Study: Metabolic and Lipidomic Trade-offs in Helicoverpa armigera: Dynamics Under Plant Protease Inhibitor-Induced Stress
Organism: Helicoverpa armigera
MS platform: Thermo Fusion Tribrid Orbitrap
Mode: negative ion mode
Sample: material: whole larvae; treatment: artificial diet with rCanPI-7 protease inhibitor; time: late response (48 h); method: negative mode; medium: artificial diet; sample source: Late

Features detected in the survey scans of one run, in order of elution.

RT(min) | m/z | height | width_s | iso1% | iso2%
6.79 | 795.213 | 1.4e4 | 11 | - | -
6.79 | 523.089 | 1.0e4 | 177 | - | -
6.82 | 591.321 | 2.3e4 | 9 | - | -
6.82 | 356.166 | 1.5e4 | 16 | - | -
6.82 | 367.246 | 1.2e4 | 30 | - | -
6.82 | 731.238 | 1.0e4 | 9 | - | -
6.85 | 856.535 | 4.3e4 | 39 | - | -
6.85 | 499.364 | 1.9e4 | 18 | 41 | -
6.85 | 261.134 | 1.6e4 | 418 | - | -
6.85 | 621.474 | 1.3e4 | 45 | - | -
6.88 | 394.333 | 6.5e4 | 11 | 24 | -
6.88 | 709.490 | 3.8e4 | 14 | 38 | -
6.88 | 494.334 | 3.4e4 | 9 | 21 | -
6.88 | 473.283 | 3.3e4 | 46 | - | -
6.88 | 657.422 | 3.3e4 | 12 | 50 | -
6.88 | 693.495 | 2.8e4 | 12 | 56 | -
6.88 | 711.507 | 2.5e4 | 12 | - | -
6.88 | 381.161 | 2.4e4 | 16 | - | -
6.88 | 695.283 | 2.3e4 | 23 | 35 | -
6.88 | 707.474 | 1.8e4 | 14 | - | -
6.88 | 371.901 | 1.7e4 | 211 | - | -
6.88 | 500.396 | 1.7e4 | 18 | - | -
6.88 | 551.305 | 1.6e4 | 14 | 49 | -
6.88 | 478.331 | 1.5e4 | 12 | - | -
6.88 | 704.532 | 1.3e4 | 28 | - | -
6.88 | 699.461 | 1.3e4 | 12 | 68 | -
6.88 | 611.430 | 1.1e4 | 65 | - | -
6.88 | 388.118 | 1.1e4 | 18 | - | -
6.88 | 514.375 | 1.0e4 | 11 | - | -
6.88 | 435.115 | 9.4e3 | 12 | - | -
6.91 | 559.308 | 6.5e4 | 23 | - | -
6.91 | 400.156 | 6.3e4 | 16 | 18 | -
6.91 | 594.396 | 5.0e4 | 11 | 38 | -
6.91 | 338.197 | 4.9e4 | 59 | - | -
6.91 | 361.163 | 4.6e4 | 29 | 27 | -
6.91 | 770.499 | 4.0e4 | 42 | 48 | -
6.91 | 374.132 | 2.9e4 | 11 | - | -
6.91 | 691.479 | 2.7e4 | 20 | 45 | -
6.91 | 433.113 | 2.7e4 | 9 | - | -
6.91 | 442.166 | 2.2e4 | 14 | - | -
6.91 | 423.146 | 2.2e4 | 11 | - | -
6.91 | 769.501 | 2.2e4 | 20 | - | -
6.91 | 427.114 | 1.8e4 | 11 | - | -
6.91 | 384.161 | 1.7e4 | 18 | - | -
6.91 | 430.113 | 1.7e4 | 9 | - | -
6.91 | 431.112 | 1.5e4 | 12 | - | -
6.91 | 755.532 | 1.5e4 | 14 | - | -
6.91 | 432.114 | 1.2e4 | 11 | - | -
6.91 | 725.485 | 1.2e4 | 21 | 68 | -
6.91 | 1148.438 | 1.1e4 | 43 | - | -
6.91 | 651.388 | 1.1e4 | 11 | - | -
6.91 | 831.258 | 1.1e4 | 18 | - | -
6.91 | 776.515 | 9.6e3 | 16 | 54 | -
6.91 | 708.469 | 9.6e3 | 16 | - | -
6.91 | 429.113 | 9.5e3 | 9 | - | -
6.94 | 943.472 | 1.0e5 | 32 | - | -
6.94 | 627.295 | 3.2e4 | 18 | - | -
6.94 | 1079.447 | 3.1e4 | 39 | 53 | -
6.94 | 525.380 | 2.9e4 | 14 | 28 | -
6.94 | 301.238 | 2.3e4 | 16 | - | -
6.94 | 763.270 | 1.5e4 | 21 | 47 | -
6.94 | 681.450 | 1.5e4 | 14 | - | -
6.94 | 323.220 | 9.9e3 | 12 | - | -
6.94 | 510.154 | 9.8e3 | 12 | - | -
6.97 | 371.153 | 6.9e4 | 14 | 15 | -
6.97 | 599.396 | 6.3e4 | 14 | 40 | -
6.97 | 615.331 | 5.2e4 | 25 | 36 | 31
6.97 | 1011.460 | 5.0e4 | 32 | 55 | -
6.97 | 353.164 | 3.1e4 | 14 | - | -
6.97 | 642.350 | 2.7e4 | 16 | 43 | -
6.97 | 236.105 | 2.5e4 | 68 | - | -
6.97 | 353.270 | 2.5e4 | 21 | 24 | -
6.97 | 575.374 | 1.2e4 | 11 | - | -
7.00 | 417.337 | 3.9e4 | 21 | 29 | -
7.00 | 739.337 | 1.4e4 | 11 | - | -
7.00 | 527.183 | 1.1e4 | 12 | - | -
7.03 | 459.348 | 2.7e4 | 14 | - | -
7.03 | 508.341 | 2.5e4 | 18 | 31 | -
7.03 | 768.483 | 2.4e4 | 36 | - | -
7.03 | 857.539 | 2.2e4 | 37 | - | -
7.03 | 1147.435 | 2.1e4 | 36 | - | -
7.03 | 383.317 | 1.7e4 | 12 | - | -
7.03 | 837.486 | 1.2e4 | 20 | 61 | -
7.03 | 668.393 | 1.2e4 | 11 | - | -
7.09 | 944.476 | 4.9e4 | 34 | - | -
7.09 | 636.407 | 3.7e4 | 9 | - | -
7.09 | 875.531 | 3.4e4 | 12 | 58 | -
7.09 | 533.235 | 2.1e4 | 18 | - | -
7.09 | 873.516 | 2.0e4 | 14 | - | -
7.09 | 874.519 | 1.8e4 | 11 | - | -
7.09 | 649.480 | 1.6e4 | 12 | 33 | -
7.09 | 620.412 | 1.4e4 | 9 | - | -
7.09 | 723.554 | 1.3e4 | 21 | 45 | -
7.12 | 905.542 | 2.5e4 | 11 | 46 | -
7.12 | 859.535 | 2.3e4 | 11 | 60 | -
7.12 | 481.332 | 1.8e4 | 21 | - | -
7.12 | 339.200 | 1.8e4 | 36 | - | -
7.12 | 895.514 | 1.6e4 | 11 | - | -
7.12 | 536.170 | 1.2e4 | 12 | - | -
7.12 | 680.511 | 1.0e4 | 32 | - | -
7.12 | 620.462 | 9.5e3 | 52 | - | -
7.15 | 426.172 | 7.0e4 | 12 | 23 | -
7.15 | 400.148 | 5.5e4 | 9 | - | -
7.15 | 651.376 | 4.7e4 | 12 | 35 | -
7.15 | 861.570 | 3.7e4 | 41 | - | -
7.15 | 265.148 | 3.6e4 | 27 | - | -
7.15 | 459.128 | 3.6e4 | 11 | 20 | 47
7.15 | 536.372 | 3.0e4 | 14 | 33 | -
7.15 | 468.182 | 2.9e4 | 11 | 21 | -
7.15 | 453.130 | 2.3e4 | 11 | - | -
7.15 | 402.145 | 1.6e4 | 9 | - | -
7.15 | 299.919 | 1.5e4 | 20 | - | -
7.15 | 449.162 | 1.5e4 | 11 | - | -
7.15 | 455.128 | 1.4e4 | 12 | - | -
7.15 | 328.168 | 1.2e4 | 29 | - | -
7.15 | 485.211 | 1.2e4 | 20 | - | -
7.15 | 641.347 | 1.1e4 | 9 | - | -
7.15 | 627.424 | 9.9e3 | 30 | - | -
7.17 | 662.422 | 9.6e4 | 12 | 51 | 12
7.17 | 646.427 | 5.8e4 | 9 | 38 | -
7.17 | 563.505 | 3.9e4 | 9 | 51 | -
7.17 | 377.273 | 3.2e4 | 50 | - | -
7.17 | 505.336 | 2.9e4 | 23 | 40 | -
7.17 | 379.180 | 2.8e4 | 12 | - | -
7.17 | 349.236 | 2.6e4 | 25 | - | -
7.17 | 457.127 | 2.6e4 | 12 | - | -
7.17 | 456.129 | 2.5e4 | 12 | - | -
7.17 | 594.483 | 2.3e4 | 21 | - | -
7.17 | 329.153 | 2.2e4 | 11 | - | -
7.17 | 407.177 | 2.0e4 | 14 | - | -
7.17 | 458.130 | 1.9e4 | 12 | - | -
7.17 | 432.361 | 1.8e4 | 7 | - | -
7.17 | 410.177 | 1.2e4 | 9 | - | -
7.17 | 467.320 | 1.1e4 | 21 | - | -
7.17 | 474.286 | 1.0e4 | 59 | - | -
7.17 | 479.373 | 1.0e4 | 16 | - | -
7.20 | 605.443 | 8.1e4 | 34 | 41 | -
7.20 | 993.595 | 6.7e4 | 11 | 68 | -
7.20 | 327.254 | 5.8e4 | 25 | 19 | -
7.20 | 983.566 | 3.5e4 | 9 | 75 | 52
7.20 | 395.244 | 3.3e4 | 9 | 32 | -
7.20 | 609.474 | 2.8e4 | 20 | - | -
7.20 | 693.347 | 1.5e4 | 16 | - | -
7.20 | 433.369 | 1.4e4 | 11 | - | -
7.20 | 469.345 | 1.2e4 | 11 | - | -
7.20 | 735.506 | 1.1e4 | 41 | 60 | -
7.23 | 397.169 | 5.0e4 | 16 | - | -
7.23 | 537.279 | 2.3e4 | 25 | 29 | 45
7.23 | 619.458 | 1.9e4 | 43 | - | -
7.23 | 673.254 | 1.7e4 | 23 | - | -
7.23 | 605.266 | 1.6e4 | 21 | - | -
7.23 | 564.298 | 1.2e4 | 16 | - | -
7.23 | 571.331 | 1.2e4 | 9 | - | -
7.23 | 741.241 | 1.1e4 | 25 | - | -
7.26 | 751.270 | 7.4e4 | 16 | 34 | -
7.26 | 819.258 | 5.1e4 | 18 | 37 | -
7.26 | 721.538 | 3.9e4 | 14 | 48 | -
7.26 | 837.629 | 3.8e4 | 7 | 58 | -
7.26 | 463.343 | 3.8e4 | 18 | 28 | -
7.26 | 675.496 | 3.5e4 | 16 | 50 | -
7.26 | 525.335 | 3.1e4 | 18 | 24 | -
7.26 | 887.245 | 3.0e4 | 18 | 39 | -
7.26 | 479.300 | 1.7e4 | 11 | - | -
7.26 | 283.255 | 1.2e4 | 18 | - | -
7.26 | 253.145 | 1.2e4 | 378 | - | -
7.26 | 440.223 | 1.1e4 | 30 | - | -
7.26 | 1023.220 | 9.6e3 | 25 | - | -
7.29 | 840.540 | 2.3e4 | 20 | 45 | -
7.29 | 955.232 | 1.8e4 | 23 | - | -
7.29 | 456.219 | 1.2e4 | 30 | - | -
7.29 | 838.524 | 1.2e4 | 12 | 59 | -
7.32 | 457.226 | 7.3e4 | 18 | 28 | -
7.32 | 723.595 | 1.8e4 | 16 | 45 | -
7.32 | 454.927 | 1.6e4 | 143 | - | -
7.32 | 752.488 | 1.3e4 | 21 | 66 | -
7.32 | 535.181 | 1.1e4 | 9 | - | -
7.32 | 420.297 | 9.7e3 | 16 | - | -
7.35 | 651.496 | 2.1e4 | 32 | - | -
7.35 | 762.493 | 1.2e4 | 16 | 49 | -
7.35 | 553.199 | 1.0e4 | 25 | - | -
7.38 | 559.308 | 7.0e4 | 14 | 31 | -
7.38 | 627.295 | 3.1e4 | 20 | 39 | -
7.38 | 695.283 | 2.8e4 | 16 | 38 | -
7.38 | 763.270 | 1.9e4 | 12 | - | -
7.38 | 341.270 | 1.5e4 | 32 | - | -
7.38 | 706.186 | 9.7e3 | 12 | - | -
7.41 | 825.108 | 1.7e4 | 14 | 40 | -
7.44 | 897.491 | 2.8e4 | 68 | - | -
7.44 | 792.860 | 2.4e4 | 20 | - | -
7.44 | 850.545 | 1.7e4 | 18 | 64 | -
7.44 | 605.479 | 1.0e4 | 30 | - | -
7.47 | 695.523 | 1.7e4 | 28 | 42 | -
7.47 | 473.221 | 1.1e4 | 18 | - | -
7.50 | 876.561 | 5.0e4 | 20 | 55 | 16
7.50 | 769.499 | 3.1e4 | 14 | - | -
7.50 | 837.486 | 2.0e4 | 16 | 51 | -
7.50 | 746.499 | 1.9e4 | 36 | 47 | -
7.50 | 834.551 | 1.7e4 | 37 | 57 | -
7.50 | 905.474 | 1.7e4 | 11 | - | -
7.50 | 973.460 | 1.1e4 | 11 | - | -
7.50 | 929.579 | 1.1e4 | 12 | 79 | -
7.50 | 786.844 | 9.8e3 | 20 | - | -
7.53 | 788.509 | 2.4e4 | 20 | 49 | -
7.53 | 343.995 | 1.7e4 | 424 | - | -
7.53 | 782.832 | 1.6e4 | 20 | - | -
7.53 | 704.815 | 9.4e3 | 27 | - | -
7.56 | 898.494 | 1.4e4 | 23 | - | -
7.56 | 860.848 | 1.3e4 | 12 | - | -
7.56 | 752.515 | 1.1e4 | 14 | 73 | -
7.59 | 860.566 | 6.5e4 | 46 | - | -
7.59 | 773.518 | 2.1e4 | 37 | - | -
7.59 | 697.539 | 2.0e4 | 11 | 40 | -
7.59 | 718.856 | 1.8e4 | 23 | - | -
7.59 | 673.454 | 1.7e4 | 12 | - | -
7.59 | 313.275 | 1.3e4 | 25 | - | -
7.62 | 481.336 | 6.3e4 | 11 | 30 | -
7.62 | 571.437 | 6.2e4 | 30 | 39 | -
7.62 | 832.535 | 1.5e4 | 14 | 45 | -
7.65 | 978.603 | 1.2e4 | 11 | - | -
7.65 | 931.595 | 1.0e4 | 9 | - | -
7.68 | 723.554 | 3.9e4 | 11 | 44 | -
7.68 | 947.496 | 3.5e4 | 86 | - | -
7.68 | 560.333 | 1.3e4 | 12 | - | -
7.68 | 805.510 | 1.0e4 | 18 | 69 | -
7.71 | 737.522 | 9.7e4 | 16 | 53 | -
7.71 | 901.261 | 5.5e4 | 37 | 48 | -
7.71 | 619.283 | 5.0e4 | 32 | 34 | 32
7.71 | 687.270 | 5.0e4 | 36 | - | -
7.71 | 595.293 | 3.4e4 | 20 | 38 | -
7.71 | 691.282 | 2.6e4 | 23 | 29 | -
7.71 | 369.174 | 1.5e4 | 11 | - | -
7.71 | 781.261 | 1.1e4 | 36 | - | -
7.74 | 551.295 | 8.8e4 | 32 | 32 | 37
7.74 | 987.680 | 8.4e4 | 11 | 63 | 29
7.74 | 1009.662 | 8.0e4 | 11 | 70 | 29
7.74 | 553.321 | 7.3e4 | 11 | 32 | -
7.74 | 597.381 | 5.1e4 | 16 | 38 | -
7.74 | 1077.649 | 3.9e4 | 12 | 68 | 35
7.74 | 834.277 | 3.1e4 | 37 | 25 | -
7.74 | 1145.637 | 3.0e4 | 12 | 63 | -
7.74 | 699.471 | 2.4e4 | 11 | 48 | -
7.74 | 577.297 | 2.3e4 | 27 | 34 | -
7.74 | 377.086 | 2.0e4 | 59 | - | -
7.74 | 623.295 | 2.0e4 | 23 | 38 | -
7.74 | 645.285 | 1.8e4 | 32 | - | -
7.74 | 827.257 | 1.7e4 | 34 | 38 | -
7.74 | 689.266 | 1.6e4 | 32 | - | -
7.74 | 713.273 | 1.6e4 | 27 | - | -
7.74 | 851.645 | 1.4e4 | 11 | 52 | -
7.74 | 461.364 | 1.4e4 | 48 | - | -
7.77 | 862.583 | 3.1e4 | 36 | - | -
7.77 | 397.333 | 2.1e4 | 12 | - | -
7.77 | 759.269 | 1.7e4 | 23 | 42 | -
7.77 | 493.303 | 1.3e4 | 14 | - | -
7.80 | 493.320 | 7.9e4 | 27 | - | -
7.80 | 705.533 | 5.5e4 | 28 | - | -
7.80 | 578.314 | 5.4e4 | 37 | 37 | -
7.80 | 755.258 | 3.3e4 | 36 | - | -
7.80 | 840.506 | 1.3e4 | 66 | - | -
7.80 | 490.099 | 1.2e4 | 21 | - | -
7.80 | 496.607 | 1.1e4 | 14 | - | -
7.80 | 493.377 | 1.0e4 | 11 | - | -
7.80 | 739.504 | 9.3e3 | 25 | - | -
7.83 | 494.358 | 5.0e4 | 9 | 27 | -
7.83 | 631.319 | 2.4e4 | 25 | - | -
7.83 | 930.583 | 1.1e4 | 9 | - | -
7.83 | 849.248 | 9.7e3 | 36 | - | -
7.83 | 685.262 | 9.6e3 | 18 | - | -
7.86 | 770.499 | 5.3e4 | 21 | 24 | -
7.86 | 926.539 | 1.7e4 | 16 | - | -
7.86 | 507.351 | 1.5e4 | 21 | - | -
7.86 | 443.318 | 9.9e3 | 11 | - | -
7.89 | 863.586 | 1.5e4 | 36 | - | -
7.89 | 994.526 | 1.4e4 | 21 | - | -
7.89 | 975.477 | 1.3e4 | 46 | - | -
7.89 | 824.249 | 9.9e3 | 36 | - | -
7.92 | 655.422 | 8.3e4 | 14 | 43 | -
7.92 | 967.572 | 7.1e4 | 12 | 64 | 33
7.92 | 1091.578 | 3.2e4 | 16 | 104 | 33
7.92 | 910.544 | 2.4e4 | 21 | 56 | -
7.92 | 994.591 | 1.7e4 | 14 | 63 | -
7.92 | 978.531 | 1.5e4 | 23 | 46 | -
7.92 | 706.536 | 9.8e3 | 23 | - | -
7.92 | 822.492 | 9.7e3 | 20 | - | -
7.94 | 589.390 | 4.5e4 | 14 | 42 | -
7.94 | 752.488 | 4.4e4 | 27 | 47 | -
7.94 | 701.428 | 4.1e4 | 14 | 45 | -
7.94 | 579.361 | 3.3e4 | 16 | - | -
7.94 | 826.467 | 2.8e4 | 27 | 43 | -
7.94 | 646.302 | 1.1e4 | 32 | - | -
7.94 | 748.515 | 1.0e4 | 9 | - | -
7.94 | 569.479 | 1.0e4 | 12 | - | -
7.94 | 461.385 | 9.6e3 | 21 | - | -
7.97 | 703.368 | 2.5e4 | 14 | 40 | -
7.97 | 836.567 | 1.6e4 | 14 | 58 | -
7.97 | 757.254 | 1.3e4 | 34 | - | -
7.97 | 976.515 | 1.1e4 | 27 | - | -
7.97 | 581.358 | 1.1e4 | 12 | - | -
7.97 | 603.463 | 1.1e4 | 84 | - | -
7.97 | 714.290 | 9.6e3 | 36 | - | -
8.00 | 833.274 | 8.2e4 | 39 | - | -
8.00 | 754.504 | 6.5e4 | 25 | 47 | -
8.00 | 1037.236 | 2.4e4 | 37 | - | -
8.00 | 908.528 | 2.1e4 | 23 | 45 | -
8.00 | 891.233 | 2.0e4 | 36 | 41 | -
8.00 | 539.432 | 1.5e4 | 48 | 43 | -
8.00 | 606.380 | 1.4e4 | 16 | - | -
8.00 | 671.297 | 1.0e4 | 12 | - | -
8.03 | 719.511 | 3.7e4 | 18 | 43 | -
8.03 | 969.249 | 3.2e4 | 39 | 48 | -
8.03 | 631.470 | 2.5e4 | 20 | 48 | -
8.03 | 615.406 | 2.5e4 | 14 | 46 | -
8.03 | 823.245 | 2.3e4 | 39 | - | -
8.03 | 688.274 | 1.7e4 | 34 | - | -
8.03 | 605.377 | 1.6e4 | 12 | - | -
8.03 | 729.383 | 1.3e4 | 14 | - | -
8.03 | 756.261 | 1.1e4 | 39 | - | -
8.03 | 1027.207 | 1.1e4 | 43 | - | -
8.06 | 771.516 | 5.1e4 | 46 | - | -
8.06 | 595.496 | 2.8e4 | 16 | 39 | -
8.06 | 587.432 | 1.8e4 | 36 | 46 | -
8.06 | 959.220 | 1.2e4 | 41 | - | -
8.06 | 728.488 | 1.0e4 | 25 | - | -
8.06 | 744.483 | 1.0e4 | 46 | - | -
8.06 | 895.245 | 1.0e4 | 37 | - | -
8.09 | 907.491 | 2.2e4 | 44 | 49 | -
8.09 | 1105.223 | 1.4e4 | 36 | - | -
8.12 | 437.306 | 4.0e4 | 12 | 32 | -
8.12 | 839.503 | 2.6e4 | 52 | - | -
8.12 | 563.341 | 2.0e4 | 21 | 45 | -
8.15 | 565.448 | 4.2e4 | 89 | 35 | -
8.18 | 663.423 | 2.2e4 | 34 | - | -
8.18 | 731.410 | 1.6e4 | 27 | - | -
8.18 | 651.496 | 1.2e4 | 16 | - | -
8.21 | 657.486 | 1.4e4 | 29 | - | -
8.21 | 760.520 | 1.2e4 | 29 | 70 | -
8.21 | 689.488 | 1.1e4 | 18 | - | -
8.21 | 542.235 | 1.1e4 | 12 | - | -
8.21 | 682.526 | 1.0e4 | 32 | - | -
8.24 | 582.881 | 3.8e4 | 104 | 16 | -
8.24 | 727.438 | 3.1e4 | 27 | 43 | -
8.24 | 650.869 | 2.7e4 | 93 | - | -
8.24 | 383.353 | 1.5e4 | 12 | - | -
8.24 | 611.490 | 1.2e4 | 21 | - | -
8.24 | 931.401 | 9.5e3 | 23 | - | -
8.27 | 709.490 | 2.9e4 | 23 | - | -
8.27 | 683.501 | 2.3e4 | 14 | 55 | -
8.27 | 795.426 | 2.0e4 | 23 | 33 | -
8.27 | 519.406 | 1.7e4 | 21 | 36 | -
8.30 | 987.621 | 1.5e4 | 9 | - | -
8.30 | 1071.435 | 1.4e4 | 48 | 72 | -
8.30 | 813.487 | 1.3e4 | 16 | - | -
8.30 | 420.251 | 1.2e4 | 391 | - | -
8.30 | 1033.627 | 1.2e4 | 11 | 64 | -
8.30 | 863.413 | 1.2e4 | 30 | 48 | -
8.30 | 736.493 | 1.0e4 | 18 | - | -
8.30 | 609.393 | 1.0e4 | 11 | - | -
8.30 | 505.375 | 9.3e3 | 12 | - | -
8.33 | 653.392 | 4.9e4 | 18 | 35 | -
8.33 | 514.894 | 4.8e4 | 108 | - | -
8.33 | 595.435 | 4.1e4 | 34 | 40 | -
8.33 | 745.500 | 1.7e4 | 16 | - | -
8.33 | 781.509 | 1.7e4 | 14 | - | -
8.33 | 1003.448 | 1.7e4 | 52 | 57 | -
8.33 | 860.848 | 1.6e4 | 21 | - | -
8.33 | 643.362 | 1.1e4 | 12 | - | -
8.33 | 799.397 | 1.1e4 | 25 | - | -
8.33 | 405.203 | 1.0e4 | 43 | - | -
8.36 | 782.832 | 2.0e4 | 23 | - | -
8.36 | 619.422 | 1.7e4 | 12 | 47 | -
8.36 | 436.877 | 1.4e4 | 59 | - | -
8.36 | 850.819 | 1.0e4 | 25 | - | -
8.36 | 786.844 | 9.4e3 | 23 | - | -
8.39 | 1149.450 | 4.2e4 | 80 | 57 | -
8.39 | 593.469 | 2.8e4 | 7 | - | -
8.39 | 1139.422 | 1.4e4 | 39 | 61 | -
8.39 | 504.864 | 1.3e4 | 37 | - | -
8.39 | 572.853 | 1.3e4 | 106 | - | -
8.39 | 607.470 | 9.8e3 | 11 | - | -
8.39 | 395.278 | 9.4e3 | 12 | - | -
8.42 | 1081.463 | 6.2e4 | 80 | 59 | -
8.42 | 285.207 | 1.5e4 | 401 | - | -
8.42 | 664.426 | 1.2e4 | 25 | - | -
8.42 | 563.432 | 1.1e4 | 18 | - | -
8.42 | 808.476 | 9.4e3 | 23 | - | -
8.45 | 238.932 | 4.1e4 | 104 | - | -
8.45 | 428.187 | 2.8e4 | 18 | - | -
8.45 | 400.909 | 2.2e4 | 103 | - | -
8.45 | 390.901 | 1.1e4 | 68 | - | -
8.45 | 390.892 | 1.1e4 | 29 | - | -
8.48 | 659.451 | 5.9e4 | 29 | 48 | -
8.48 | 627.440 | 5.1e4 | 9 | 42 | 23
8.48 | 666.454 | 4.8e4 | 9 | 45 | -
8.48 | 536.885 | 3.0e4 | 103 | - | -
8.48 | 361.163 | 2.9e4 | 14 | 19 | -
8.48 | 789.515 | 2.8e4 | 13 | 64 | -
8.48 | 609.474 | 2.1e4 | 36 | - | -
8.48 | 459.143 | 2.0e4 | 9 | - | -
8.48 | 654.459 | 1.7e4 | 7 | - | -
8.48 | 751.446 | 1.6e4 | 9 | - | -
